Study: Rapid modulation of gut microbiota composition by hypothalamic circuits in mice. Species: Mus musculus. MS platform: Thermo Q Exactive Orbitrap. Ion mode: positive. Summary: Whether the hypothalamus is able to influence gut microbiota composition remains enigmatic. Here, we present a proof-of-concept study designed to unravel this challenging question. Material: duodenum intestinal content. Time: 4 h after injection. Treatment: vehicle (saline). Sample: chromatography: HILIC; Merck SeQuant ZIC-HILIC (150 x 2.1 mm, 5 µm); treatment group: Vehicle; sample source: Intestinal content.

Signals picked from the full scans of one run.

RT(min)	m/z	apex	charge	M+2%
6.32	275.175	3.7e5	-	-
6.32	307.176	3.3e5	-	-
6.32	170.092	3.0e5	-	-
6.32	476.302	2.0e5	-	-
6.32	248.131	1.7e5	-	-
6.32	246.108	1.6e5	-	-
6.32	213.123	1.5e5	-	-
6.32	246.160	1.4e5	-	-
6.32	264.170	1.1e5	-	-
6.32	350.207	9.6e4	-	-
6.32	103.955	8.1e4	-	-
6.32	105.953	5.1e4	-	-
6.32	81.048	4.6e4	-	-
6.32	381.310	4.5e4	-	-
6.32	151.087	3.7e4	-	-
6.32	81.065	3.7e4	-	-
6.37	428.300	1.5e6	-	-
6.37	274.201	1.3e6	-	-
6.37	100.076	1.3e6	-	-
6.37	166.072	1.2e6	-	-
6.37	217.155	1.2e6	1	-
6.37	164.074	9.6e5	-	-
6.37	230.175	8.6e5	-	-
6.37	105.070	8.6e5	-	-
6.37	142.086	7.3e5	-	-
6.37	60.045	6.3e5	-	-
6.37	146.096	3.5e5	-	-
6.37	201.123	2.9e5	-	-
6.37	450.285	1.9e5	-	-
6.37	172.133	1.8e5	-	-
6.37	165.102	1.5e5	-	-
6.37	135.092	9.3e4	-	-
6.37	412.305	8.8e4	-	-
6.37	155.118	7.8e4	-	-
6.37	342.238	6.2e4	-	-
6.37	413.310	6.0e4	-	-
6.37	337.273	5.8e4	-	-
6.37	144.081	3.9e4	-	-
6.37	377.324	3.8e4	-	-
6.43	218.113	8.8e5	-	-
6.43	774.543	4.4e5	1	-
6.43	83.040	3.6e5	-	-
6.43	83.081	3.3e5	-	-
6.43	201.087	3.3e5	-	-
6.43	300.199	3.1e5	-	-
6.43	398.290	2.5e5	-	-
6.43	379.295	1.2e5	-	-
6.43	804.588	1.2e5	-	-
6.43	184.064	9.2e4	-	-
6.43	195.113	4.4e4	-	-
6.43	324.289	3.9e4	-	-
6.43	284.294	3.5e4	-	-
6.48	74.096	1.2e6	-	-
6.48	470.384	8.9e5	1	-
6.48	224.095	7.4e5	1	-
6.48	288.289	2.8e5	-	-
6.48	330.227	1.1e5	-	-
6.48	412.269	9.3e4	-	-
6.48	85.027	5.9e4	-	-
6.48	82.053	5.6e4	-	-
6.54	440.337	1.7e6	1	-
6.54	444.368	1.7e6	1	-
6.54	358.269	1.7e6	1	-
6.54	752.558	1.6e6	1	21
6.54	316.211	7.0e5	-	-
6.54	83.080	4.4e5	-	-
6.54	780.589	3.4e5	1	-
6.54	788.522	1.9e5	-	-
6.54	274.183	1.6e5	-	-
6.54	489.309	1.4e5	-	-
6.54	438.321	1.1e5	1	-
6.54	216.159	9.6e4	-	-
6.54	482.272	8.8e4	-	-
6.54	355.340	3.6e4	-	-
6.59	416.337	1.3e6	1	-
6.59	160.133	6.8e5	1	-
6.59	790.537	5.9e5	1	-
6.59	83.040	4.0e5	-	-
6.59	414.321	2.7e5	-	-
6.59	516.259	1.0e5	-	-
6.59	782.567	1.0e5	-	-
6.59	547.341	7.8e4	-	-
6.59	576.330	6.6e4	-	-
6.59	316.223	6.5e4	-	-
6.59	806.603	6.1e4	-	-
6.59	126.021	4.1e4	-	-
6.65	796.584	1.6e5	1	-
6.65	203.139	1.4e5	-	-
6.65	782.602	1.3e5	-	-
6.70	142.122	4.4e5	-	-
6.70	700.527	4.3e5	-	-
6.70	298.114	3.1e5	-	-
6.70	728.557	2.2e5	-	-
6.70	738.506	1.8e5	-	-
6.81	130.159	4.8e5	-	-
6.81	82.727	3.4e5	-	-
6.81	67.042	2.6e5	-	-
6.81	730.537	2.5e5	1	-
6.81	714.506	1.7e5	-	-
6.81	758.568	1.4e5	-	-
